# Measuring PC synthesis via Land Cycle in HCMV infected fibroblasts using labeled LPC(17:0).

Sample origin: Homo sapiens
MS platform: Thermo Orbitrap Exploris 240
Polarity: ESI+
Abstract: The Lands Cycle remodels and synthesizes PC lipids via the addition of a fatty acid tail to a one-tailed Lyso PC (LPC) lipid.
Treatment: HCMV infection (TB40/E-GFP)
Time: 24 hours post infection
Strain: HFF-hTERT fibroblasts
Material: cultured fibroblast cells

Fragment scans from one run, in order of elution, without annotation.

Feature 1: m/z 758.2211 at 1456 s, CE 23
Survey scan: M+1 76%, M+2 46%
major at m/z 281.0510	299.0618	355.0699	359.0290	415.0375	429.0896	503.1076.
moderate at m/z 167.0556	221.0846	239.0956	295.1037	341.0184.
minor at m/z 89.0046	100.1353	139.0534	149.0452	194.0420	224.0148	225.0434	427.9852	508.4381	583.3589.

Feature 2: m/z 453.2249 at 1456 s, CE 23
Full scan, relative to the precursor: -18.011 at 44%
major at m/z 228.9588	228.9744	453.2252.
moderate at m/z 150.0200	169.2191	205.0152	222.1838	249.8673	270.7587	331.7390.

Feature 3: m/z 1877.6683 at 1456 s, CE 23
major at m/z 152.6460	155.0684	169.9020	202.0892	253.7356	261.1139	343.6128	387.3531	612.2267	674.8009	1350.4084	1485.3403	1594.9136.

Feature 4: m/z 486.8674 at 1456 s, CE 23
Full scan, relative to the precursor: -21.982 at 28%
major at m/z 69.0849	76.1078	191.0590	252.8874	267.1035	352.1950.

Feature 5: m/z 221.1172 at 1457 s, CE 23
major at m/z 221.1172.
moderate at m/z 90.9766.
minor at m/z 84.9596.

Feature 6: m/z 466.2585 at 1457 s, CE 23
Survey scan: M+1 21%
major at m/z 53.0631	105.9265	191.7841	202.0895	209.9159	228.9693	272.8820	333.0044	373.1299	408.7785.

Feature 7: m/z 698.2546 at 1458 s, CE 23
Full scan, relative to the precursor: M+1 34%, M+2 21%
major at m/z 88.9782	168.2161	176.0124	233.1854	295.1042	584.8853	690.2732.

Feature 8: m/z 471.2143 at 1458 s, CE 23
major at m/z 471.2123.
moderate at m/z 52.1587	53.1052	54.5390	63.4627	81.1491	88.9782	95.4190	104.6865	113.7859	138.5146	228.9678.

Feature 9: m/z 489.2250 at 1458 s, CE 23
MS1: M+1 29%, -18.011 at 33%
major at m/z 489.2250.
minor at m/z 61.0281	115.9281	278.0926	310.2982	318.0015	418.9972.

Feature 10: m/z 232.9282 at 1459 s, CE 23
major at m/z 112.1009	114.9985	202.0244	202.0894.

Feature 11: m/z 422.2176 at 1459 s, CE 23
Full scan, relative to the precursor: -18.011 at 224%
major at m/z 202.0894	228.9660.
moderate at m/z 57.0231	78.0093	108.8733	124.0760	263.2793	263.9190	370.7779	370.8515.

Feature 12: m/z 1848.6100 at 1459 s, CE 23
major at m/z 176.4664	202.0895	303.1073	394.6372	656.5444	1006.1664	1309.8745	1759.8342.

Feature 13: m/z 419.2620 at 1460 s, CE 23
major at m/z 93.8753	161.1142	175.2189	204.2479	245.8052.

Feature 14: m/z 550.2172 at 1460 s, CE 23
major at m/z 88.9778	288.1121	321.2676	431.4615.

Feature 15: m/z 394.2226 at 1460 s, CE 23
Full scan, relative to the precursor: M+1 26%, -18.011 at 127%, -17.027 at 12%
major at m/z 74.9264	88.9782	97.8711	228.9700	236.1187	249.9193.

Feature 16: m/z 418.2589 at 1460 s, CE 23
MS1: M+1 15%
major at m/z 70.0307	240.9030	361.9607	380.2898	392.9168.

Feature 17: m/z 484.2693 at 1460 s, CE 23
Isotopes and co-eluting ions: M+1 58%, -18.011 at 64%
major at m/z 62.0616	103.0732	181.1334	184.9428	201.2270	384.2265	484.2748.

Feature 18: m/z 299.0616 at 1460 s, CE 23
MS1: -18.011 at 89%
major at m/z 92.0536	131.0846	177.8081	200.0442	225.1281	228.9720.

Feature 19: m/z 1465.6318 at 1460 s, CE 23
major at m/z 159.7875	164.4319	245.5063	269.6047	329.4726	355.4795	462.5932	905.7579	1386.5262.

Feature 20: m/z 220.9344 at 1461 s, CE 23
major at m/z 90.9766.
moderate at m/z 61.0761	63.0370	103.1081	148.1592.

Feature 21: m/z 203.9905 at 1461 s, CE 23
major at m/z 203.9906.
moderate at m/z 76.0079.

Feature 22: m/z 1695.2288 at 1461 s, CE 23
major at m/z 152.5343	169.3951	228.9586	228.9743	336.9723	523.1733	1275.2120	1543.6747	1555.1809	1672.7198.
moderate at m/z 220.1522.

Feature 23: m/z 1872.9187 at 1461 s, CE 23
major at m/z 226.7030	334.5542	395.3753	512.8047	680.4613	949.8455	1223.9010	1234.4241	1342.3286	1402.5446	1486.2367	1833.4197	1869.8882.

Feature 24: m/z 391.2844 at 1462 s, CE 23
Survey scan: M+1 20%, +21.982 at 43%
major at m/z 71.9877	72.0456	97.9618	164.0286	228.9633	325.8897.

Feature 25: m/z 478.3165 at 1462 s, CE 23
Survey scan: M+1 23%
major at m/z 75.9704	88.9781	274.2339	346.2393.

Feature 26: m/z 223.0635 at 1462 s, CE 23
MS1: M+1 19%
major at m/z 223.0635.
moderate at m/z 57.9771	95.8890	176.8201.

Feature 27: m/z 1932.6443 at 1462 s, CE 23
major at m/z 155.1993	179.3340	183.0858	202.0893	259.4075	300.9232	313.8583	373.8631	380.8596	411.8759	444.6509	997.8264	1037.9583	1081.7183	1288.1252.

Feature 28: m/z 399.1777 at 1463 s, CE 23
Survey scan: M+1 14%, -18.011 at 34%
major at m/z 399.1777.
minor at m/z 51.5093	53.5784	59.3699	63.2218	77.0383	90.8319	93.3196	93.3922	101.2029	126.7468	207.1210	238.6646.

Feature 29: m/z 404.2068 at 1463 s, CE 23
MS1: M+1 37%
major at m/z 77.9531	105.8981	187.7801	218.1346	228.9718	293.3175	303.9823.

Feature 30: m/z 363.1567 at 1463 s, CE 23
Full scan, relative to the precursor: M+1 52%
major at m/z 363.1569.
moderate at m/z 202.0892	228.9728.
minor at m/z 233.0550	314.9614.

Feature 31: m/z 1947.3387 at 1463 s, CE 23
major at m/z 202.4924	206.7372	267.6980	386.1705	736.7190	1906.1603.

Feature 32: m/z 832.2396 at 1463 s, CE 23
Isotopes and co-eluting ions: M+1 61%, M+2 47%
major at m/z 355.0701.
moderate at m/z 239.0958	281.0513	299.0620	415.0375	429.0889.
minor at m/z 156.8066	180.8459	189.1529	265.7133	281.9051	346.6662.

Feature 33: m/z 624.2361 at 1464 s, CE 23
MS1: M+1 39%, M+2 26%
major at m/z 83.9662	185.1422	239.9943	241.8196	314.8914	338.3034	340.8865	458.6549	519.1441.

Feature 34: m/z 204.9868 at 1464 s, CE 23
major at m/z 204.9866.
moderate at m/z 79.9490	88.9781	102.0557.

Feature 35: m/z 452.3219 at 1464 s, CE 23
major at m/z 61.0853	102.9130	143.8621	202.0895	229.0623.

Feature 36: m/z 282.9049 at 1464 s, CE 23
major at m/z 54.4393	56.9091	59.4494	70.2180	82.5766	108.5042	150.6362.

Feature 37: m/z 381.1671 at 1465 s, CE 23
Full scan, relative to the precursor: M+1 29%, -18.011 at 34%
major at m/z 381.1675.
moderate at m/z 202.0778.
minor at m/z 64.0973	170.1323	228.9679	327.3335.

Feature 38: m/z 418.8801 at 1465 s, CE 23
major at m/z 202.0777.
moderate at m/z 104.9413	150.1288	228.9690	260.9014.

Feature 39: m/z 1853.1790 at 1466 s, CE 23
major at m/z 202.0783	228.9687.
moderate at m/z 280.5864	339.4241	387.4638	393.8944	561.8761	884.5188.

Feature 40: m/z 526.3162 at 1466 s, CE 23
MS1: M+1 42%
major at m/z 202.0778.
moderate at m/z 154.9387	182.1200	243.7978	301.3031.
